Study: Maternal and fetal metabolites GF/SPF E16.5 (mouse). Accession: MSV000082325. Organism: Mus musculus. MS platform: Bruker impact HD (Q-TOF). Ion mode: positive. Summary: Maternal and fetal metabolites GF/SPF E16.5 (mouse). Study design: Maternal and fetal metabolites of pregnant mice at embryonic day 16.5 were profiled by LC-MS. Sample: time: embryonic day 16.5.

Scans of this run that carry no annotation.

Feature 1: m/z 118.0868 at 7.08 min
m/z	RelativeIntensity
85.9509	16
108.0177	8
115.0499	11
118.0877	100

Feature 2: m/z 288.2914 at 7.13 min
m/z	RelativeIntensity
88.0752	22
113.0593	10
153.0255	15
154.9404	11
158.0148	11
165.0547	11
170.9188	12
201.0224	10
238.9941	13
240.0498	14
261.9893	11
268.2617	13
280.1600	10
288.2894	100

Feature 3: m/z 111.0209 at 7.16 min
m/z	RelativeIntensity
78.9967	23
79.9967	29
83.9931	16
84.9949	30
87.0050	100
88.0053	23
88.0258	42
90.0099	55
92.0728	16
96.0097	45
97.0300	29
100.0123	23
100.0327	27
109.0185	27

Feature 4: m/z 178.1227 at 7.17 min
m/z	RelativeIntensity
74.9307	6
98.9776	8
99.9831	18
118.9307	8
130.8844	6
131.9805	5
138.0536	9
142.0508	15
159.9148	7
167.0296	8
178.1238	100

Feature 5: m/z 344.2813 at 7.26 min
m/z	RelativeIntensity
85.0277	20
119.0028	13
184.0729	14
189.9709	10
219.1040	10
219.9645	14
240.2253	14
264.9143	11
285.2180	12
296.0773	10
301.1337	10
325.2527	15
327.1987	11
344.2790	100

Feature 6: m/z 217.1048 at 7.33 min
m/z	RelativeIntensity
81.9865	6
133.9517	8
134.9633	11
137.9923	8
150.9341	7
156.9804	6
159.0047	7
166.8741	8
171.9896	5
194.1267	5
194.9839	6
199.1514	5
214.0540	5
217.1035	100

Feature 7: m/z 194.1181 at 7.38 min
m/z	RelativeIntensity
89.0637	15
135.0426	29
147.0032	14
151.0105	10
153.0223	9
153.0433	14
153.9647	9
155.9741	14
168.9170	11
170.9884	15
171.0563	12
178.9935	10
192.0151	24
194.1189	100

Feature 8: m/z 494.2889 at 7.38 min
m/z	RelativeIntensity
136.0631	10
139.0043	11
139.0771	10
154.1315	12
162.9451	12
183.1375	13
216.0317	11
257.8125	10
279.2345	28
353.2719	35
408.2343	10
433.2445	45
491.8643	11
494.2917	100

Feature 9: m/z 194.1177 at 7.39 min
m/z	RelativeIntensity
85.0289	11
98.9738	7
112.8698	7
131.0043	9
135.0025	10
135.0429	14
140.9985	9
148.9762	6
152.9449	8
160.9709	11
170.9844	9
175.0788	16
191.9588	8
194.1194	100

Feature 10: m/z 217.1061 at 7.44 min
m/z	RelativeIntensity
117.0697	10
133.9602	8
139.9986	8
151.9364	8
155.9911	11
156.9859	13
157.0038	10
171.1737	9
173.9936	11
182.0248	8
191.9814	11
213.0556	8
215.0633	8
217.1037	100

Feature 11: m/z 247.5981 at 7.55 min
m/z	RelativeIntensity
107.0842	14
135.0831	62
140.9843	19
156.0398	12
160.0481	14
169.0538	66
178.0608	27
191.0361	13
203.0206	12
227.0842	23
236.0900	100
237.0907	19
245.0943	99
245.1989	12

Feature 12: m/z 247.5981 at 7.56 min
m/z	RelativeIntensity
98.9761	10
119.0709	11
124.0340	11
124.0861	9
135.0802	41
136.0855	9
169.0516	16
178.0596	19
205.0745	13
227.0850	38
228.0158	8
236.0911	100
245.0910	42
246.0934	14
